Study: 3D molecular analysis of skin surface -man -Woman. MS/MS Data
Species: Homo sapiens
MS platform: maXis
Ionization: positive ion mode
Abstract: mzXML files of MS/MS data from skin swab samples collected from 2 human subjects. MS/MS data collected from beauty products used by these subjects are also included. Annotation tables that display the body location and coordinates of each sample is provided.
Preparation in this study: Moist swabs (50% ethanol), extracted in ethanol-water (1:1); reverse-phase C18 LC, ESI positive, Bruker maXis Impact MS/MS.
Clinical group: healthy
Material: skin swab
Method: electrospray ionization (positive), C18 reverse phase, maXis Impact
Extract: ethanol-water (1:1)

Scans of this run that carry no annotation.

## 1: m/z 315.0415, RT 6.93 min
strong (>30%): 132.992 150.998 161.105 254.218 269.925 271.045 271.195 295.038 298.271 313.166 313.214
medium (5-30%): 211.143 253.207 313.331

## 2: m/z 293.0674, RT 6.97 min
strong (>30%): 160.136 273.214
medium (5-30%): 109.091 112.081 140.103 158.131 160.800 183.100 187.126 237.133 291.273
weak (<5%): 205.861

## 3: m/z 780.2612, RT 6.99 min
strong (>30%): 283.263 284.265 332.944 358.061 431.918 459.365 478.955 485.813 540.556 543.985 557.355 650.375 696.734 731.539 739.110 747.917 749.404 756.771 759.423 764.450 777.213 777.562

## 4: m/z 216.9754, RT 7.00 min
strong (>30%): 107.053 140.957 144.932 147.116 185.190 215.088 215.231
medium (5-30%): 108.908 129.853 141.018 176.975

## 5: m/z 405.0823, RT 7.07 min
strong (>30%): 239.237 268.166 270.981 313.279 314.280 387.308 388.309 390.321 402.737 403.181
medium (5-30%): 131.067 167.091 227.792 239.136 239.284 251.121 255.966 336.180 339.249 389.319 403.320 403.360

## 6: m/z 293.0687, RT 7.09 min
strong (>30%): 160.136
medium (5-30%): 140.112 142.124 173.912 195.076 206.007 235.970 273.228 291.236
weak (<5%): 275.222

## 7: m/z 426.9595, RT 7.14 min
strong (>30%): 155.969 229.073 278.819 327.102 357.142 361.204 365.004 365.879 384.188 424.751 425.350
medium (5-30%): 246.180

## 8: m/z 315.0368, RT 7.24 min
strong (>30%): 79.930 139.164 142.159 231.035 241.901 267.212 271.002 294.263 297.306 304.142 309.238 313.223
medium (5-30%): 309.843

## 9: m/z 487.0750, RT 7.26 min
strong (>30%): 485.112
medium (5-30%): 163.043 172.082 226.897 226.918 226.952 229.215 288.313 314.051 403.768 406.921 407.206 407.652 420.016 429.214 450.773 467.794 479.588 483.186 485.182 485.364 485.502

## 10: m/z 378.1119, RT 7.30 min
strong (>30%): 108.966 119.983 157.798 163.122 173.073 181.016 227.203 247.229 256.878 290.937 290.974 294.953 295.117 302.150 303.736 311.253 321.279 329.933 375.955 376.052
medium (5-30%): 243.818 319.288

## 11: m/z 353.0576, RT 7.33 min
strong (>30%): 321.323 338.342
medium (5-30%): 99.062 113.086 121.104 132.987 226.214 249.833 268.244 269.870 279.215 295.286 296.294 315.187 315.919 331.303 332.313 338.278 338.382 350.271 351.191 351.243

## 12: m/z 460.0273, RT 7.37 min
strong (>30%): 144.083 183.095 203.904 271.933 295.887 318.698 351.191 393.248 416.235 440.271 457.308 458.423
medium (5-30%): 235.924 454.719

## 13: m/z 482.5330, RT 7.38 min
strong (>30%): 328.900 349.132 349.910 362.802 437.832 439.174 443.199 479.836 480.402
medium (5-30%): 155.929 417.198 461.261

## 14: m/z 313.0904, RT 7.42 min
strong (>30%): 134.998 139.148 162.102 251.137 297.797 302.001 311.159 311.253
medium (5-30%): 257.242 311.201

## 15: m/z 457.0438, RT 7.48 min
strong (>30%): 135.001 149.102 209.043 296.904 315.095 350.248 369.233 411.247 413.292 415.240 440.392 453.337 454.859 455.173

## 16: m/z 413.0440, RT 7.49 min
strong (>30%): 278.733 295.281 317.751 346.212 353.265 363.250 371.152 372.176 385.809 392.305 411.240 411.335

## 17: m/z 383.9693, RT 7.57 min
strong (>30%): 135.005 215.056 251.143 298.955 315.011 321.287 325.212 365.244 368.392 380.298 380.340 381.300 382.293
medium (5-30%): 289.277

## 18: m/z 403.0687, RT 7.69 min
strong (>30%): 104.039 171.139
medium (5-30%): 101.013 101.059 170.899 172.054 209.996 214.054 264.953 273.808 295.087

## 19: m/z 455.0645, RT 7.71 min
strong (>30%): 115.018 133.088 210.999 261.820 303.151 316.195 344.903 347.257 368.977 386.975 392.128 413.264 414.285 423.780 452.215

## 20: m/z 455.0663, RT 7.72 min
strong (>30%): 140.067 170.896 195.127 204.849 220.939 287.030 315.226 319.289 328.223 332.665 338.956 369.987 375.238 381.298 407.958 413.252 414.264 415.310 417.767 439.295 453.303 453.350

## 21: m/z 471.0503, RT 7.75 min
strong (>30%): 233.042 237.143 252.125 271.825 338.919 350.897 413.264 432.179 452.380 468.341 469.281 469.383 469.418
medium (5-30%): 353.347 466.357 469.168

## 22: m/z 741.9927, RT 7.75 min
strong (>30%): 259.164 270.975 636.575 676.186 694.085 695.417 704.093 714.002 714.832 715.566 719.765 720.110 720.444 721.685 725.631 739.420 739.716 740.191 740.486
medium (5-30%): 544.316 690.759 701.808

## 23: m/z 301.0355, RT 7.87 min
strong (>30%): 126.138 135.031 185.887 229.028 240.254 252.179 257.245 258.249 259.250 299.214

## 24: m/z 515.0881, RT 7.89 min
strong (>30%): 176.078 309.987 339.183 380.954 381.296 428.245 459.071 494.361 500.099 509.322 511.877 513.413 513.584

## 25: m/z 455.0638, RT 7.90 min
strong (>30%): 191.061 205.089 234.941 255.181 315.997 318.667 337.159 371.163 401.009 426.168 452.215 452.266 453.312
medium (5-30%): 382.062

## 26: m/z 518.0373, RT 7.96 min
strong (>30%): 308.224 327.264 381.307 485.783 503.335 515.390 516.394
medium (5-30%): 158.969 252.878 307.264 311.290 315.000 333.199 341.238 381.968 406.199 428.373 445.217 514.668 515.227 515.869 516.325

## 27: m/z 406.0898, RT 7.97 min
strong (>30%): 107.905 158.968 184.884 195.127 226.954 250.170 270.981 282.306 300.872 321.204 322.218 339.238 339.289 343.311 363.178 369.788 386.325 404.128 404.200

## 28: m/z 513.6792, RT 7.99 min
strong (>30%): 309.991 311.352 315.308 335.845 373.217 405.962 451.339 465.249 467.308 482.320 489.250 492.275 495.379 510.446 510.841 511.309 511.350

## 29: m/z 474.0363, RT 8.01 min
strong (>30%): 132.946 135.005 192.961 211.117 246.104 257.095 259.093 270.972 283.263 307.944 315.247 397.204 433.355 463.327 464.344 469.784 471.362 472.283 472.331 472.373
medium (5-30%): 307.100 338.963

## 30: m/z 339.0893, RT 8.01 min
strong (>30%): 135.010 255.123 270.985 322.247 328.951 334.846 337.119

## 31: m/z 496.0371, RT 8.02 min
strong (>30%): 362.927
medium (5-30%): 101.933 162.135 199.175 242.288 257.101 290.920 305.136 311.288 316.294 340.948 362.954 369.180 381.315 427.138 427.303 430.910 457.329 485.836 493.266 493.313 494.356

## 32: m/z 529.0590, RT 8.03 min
strong (>30%): 119.092 209.124 221.134 226.948 329.196 372.168 383.323 390.773 405.108 411.910 412.864 430.790 431.910 446.885 469.361 496.380 513.773 525.299 526.235 526.381 526.826 527.208

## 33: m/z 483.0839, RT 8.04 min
strong (>30%): 89.881 166.092 233.987 313.011 323.228 380.340 435.205 441.132 443.266 463.101 470.026 481.253 481.301 481.358
medium (5-30%): 296.147 312.100 381.241 381.859 449.797 480.760 480.926

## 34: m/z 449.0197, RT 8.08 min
strong (>30%): 381.294
medium (5-30%): 149.031 216.919 225.102 226.953 229.256 344.688 369.305 376.816 382.302 383.116 383.319 384.820 403.281 404.285 408.065 434.980 447.110 447.262 447.331
weak (<5%): 209.849 382.442

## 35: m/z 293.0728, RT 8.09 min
strong (>30%): 160.135 273.220
medium (5-30%): 83.101 98.100 100.077 102.096 114.089 124.918 125.025 138.033 140.027 140.112 158.967 161.140 216.082 219.111 226.951 275.221 288.349
weak (<5%): 152.086

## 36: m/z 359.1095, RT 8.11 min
strong (>30%): 267.270 341.307
medium (5-30%): 119.067 123.119 153.165 154.909 162.944 167.181 169.188 205.194 226.232 230.738 240.908 249.261 267.166 268.270 285.281 287.050 333.303 339.160 341.219 342.306

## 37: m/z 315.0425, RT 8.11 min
strong (>30%): 102.094 114.935 128.902 134.013 173.083 189.121 198.992 215.888 278.692 313.212
medium (5-30%): 163.211 184.887 283.711 286.190 290.699

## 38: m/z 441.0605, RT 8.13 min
strong (>30%): 135.005 185.892 323.222 343.075 359.237 366.188 381.299 397.268 398.284 425.379 437.078 437.237 439.186 439.270 439.366
medium (5-30%): 335.006 436.043

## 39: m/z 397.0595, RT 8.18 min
strong (>30%): 247.038 271.149 314.167 315.159 353.806 354.683 359.255 369.324 395.270
medium (5-30%): 203.251

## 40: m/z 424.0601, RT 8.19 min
strong (>30%): 168.000 184.892 217.244 225.117 261.108 271.982 289.930 309.987 337.136 384.793 420.990 421.202

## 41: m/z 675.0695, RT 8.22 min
strong (>30%): 185.895 200.875 226.954 270.981 271.012 302.977 315.028 359.161 365.278 369.080 391.206 401.926 406.952 451.880 468.964 605.377 619.447 629.453 642.870 656.076 671.148 672.438

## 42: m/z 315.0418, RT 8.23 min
strong (>30%): 95.092 101.943 177.075 179.864 201.039 209.066 218.028 234.977 241.097 255.129 264.082 312.360 313.056 313.204 313.233 315.046
medium (5-30%): 228.025 275.998 313.278

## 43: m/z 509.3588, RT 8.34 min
strong (>30%): 156.944 226.942 268.003 269.047 271.986 303.885 353.305 391.860 402.792 409.337 424.165 429.275 437.278 442.868 444.851 448.797 451.229 461.791 507.096 507.303 507.323 507.397

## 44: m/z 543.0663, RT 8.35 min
strong (>30%): 184.898 199.172 236.977 251.989 254.983 258.194 270.990 272.948 339.190 357.158 371.282 398.172 406.953 408.955 428.863 491.400 524.014 524.329 540.029 540.292 541.263 541.394

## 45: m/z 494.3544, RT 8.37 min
strong (>30%): 135.008 172.113 284.866 353.294 356.924 376.187 379.107 401.914 418.943 425.876 437.765 449.396 461.261 478.825 492.278

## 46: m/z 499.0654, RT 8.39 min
strong (>30%): 184.892 226.950 362.958 364.848 381.295 441.796 479.972 480.306
medium (5-30%): 320.865 341.300 343.005 363.876 364.939 371.193 421.243 434.876 455.237 458.380 468.297 472.323 496.256 497.360

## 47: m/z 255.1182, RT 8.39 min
strong (>30%): 88.084 97.105 160.976 190.001 215.889 235.894

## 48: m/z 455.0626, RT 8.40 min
strong (>30%): 79.004 100.867 197.219 207.014 215.193 225.168 285.188 301.711 321.857 349.039 353.290 391.781 415.232 452.269 453.311 453.438
medium (5-30%): 100.995 211.950 453.349

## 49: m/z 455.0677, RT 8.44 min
strong (>30%): 294.874 300.212 325.150 347.375 379.730 389.161 413.202 414.214 415.138 452.218 453.300
medium (5-30%): 323.938 453.429

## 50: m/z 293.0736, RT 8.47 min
strong (>30%): 160.135
medium (5-30%): 102.093 142.126 143.141 158.962 159.121 160.109 161.136 205.193 226.941 226.966 229.084 251.061 251.165 253.745 273.213 274.212 291.188
weak (<5%): 129.875 160.923 161.208 161.985

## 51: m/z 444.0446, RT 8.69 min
strong (>30%): 87.057 138.108 142.851 274.173 275.113 306.894 376.863 400.005 427.286 434.320 436.783 441.207 441.274 441.322 441.358 441.766 442.322 442.353 442.376 442.437
medium (5-30%): 226.963 384.063

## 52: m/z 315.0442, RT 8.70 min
strong (>30%): 107.969 173.846 197.857 270.956 313.212
medium (5-30%): 194.812 245.093 245.917 247.755 269.265 276.137 280.013 312.371
weak (<5%): 241.879

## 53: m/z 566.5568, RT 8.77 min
strong (>30%): 226.955
medium (5-30%): 106.126 158.973 195.035 280.893 294.938 310.302 362.916 364.886 373.409 375.400 407.864 428.896 429.036 430.914 451.867 518.820 529.137 532.333 532.852 562.352 563.159

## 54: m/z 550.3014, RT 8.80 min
strong (>30%): 226.948 241.072 242.927 298.336 382.092 446.280 478.907 480.952 489.280 492.186 498.311 518.357 518.815 524.998 547.221 547.323 548.351 548.446
medium (5-30%): 346.875 372.368 484.170 526.842

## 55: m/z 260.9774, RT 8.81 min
strong (>30%): 219.073 221.069 222.114 247.113 259.124 259.163

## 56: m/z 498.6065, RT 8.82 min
strong (>30%): 158.969 226.953 362.924
medium (5-30%): 107.086 202.976 210.113 227.956 270.982 282.954 356.902 358.204 364.920 365.909 406.210 450.434 454.265 458.960 475.408 492.945 495.294 496.309 496.805

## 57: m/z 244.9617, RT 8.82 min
strong (>30%): 196.170 209.144 243.085
medium (5-30%): 158.920

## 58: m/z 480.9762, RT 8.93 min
strong (>30%): 148.890 210.805 228.095 252.957 273.099 288.988 301.006 368.950 412.952 413.252 413.280 428.142 443.224 462.822 479.147 479.182 479.244
medium (5-30%): 314.050 383.206 414.272 414.932 478.446

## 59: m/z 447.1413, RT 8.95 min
strong (>30%): 197.233 313.308 313.342 314.319 381.296 429.423 445.342
medium (5-30%): 127.151 173.075 226.956 243.946 255.269 256.269 267.205 270.966 304.916 311.011 314.996 341.344 400.112 445.271 445.287

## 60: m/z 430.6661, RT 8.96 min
strong (>30%): 226.953
medium (5-30%): 105.034 114.081 148.861 158.968 226.879 255.072 294.953 361.181 362.942 427.306 428.216 428.362 428.743
weak (<5%): 159.895 161.091

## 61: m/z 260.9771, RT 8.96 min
strong (>30%): 137.127 154.998 219.173 259.082 259.150 259.314

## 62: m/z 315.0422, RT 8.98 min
strong (>30%): 94.087 158.096 159.880 181.957 184.800 245.106 260.177 264.023 286.029 311.801 313.208
medium (5-30%): 231.033 293.059 306.730 311.211

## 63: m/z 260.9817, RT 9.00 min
strong (>30%): 161.138 165.024 186.185 187.066 217.887 218.143 219.194 231.165 259.086 259.123
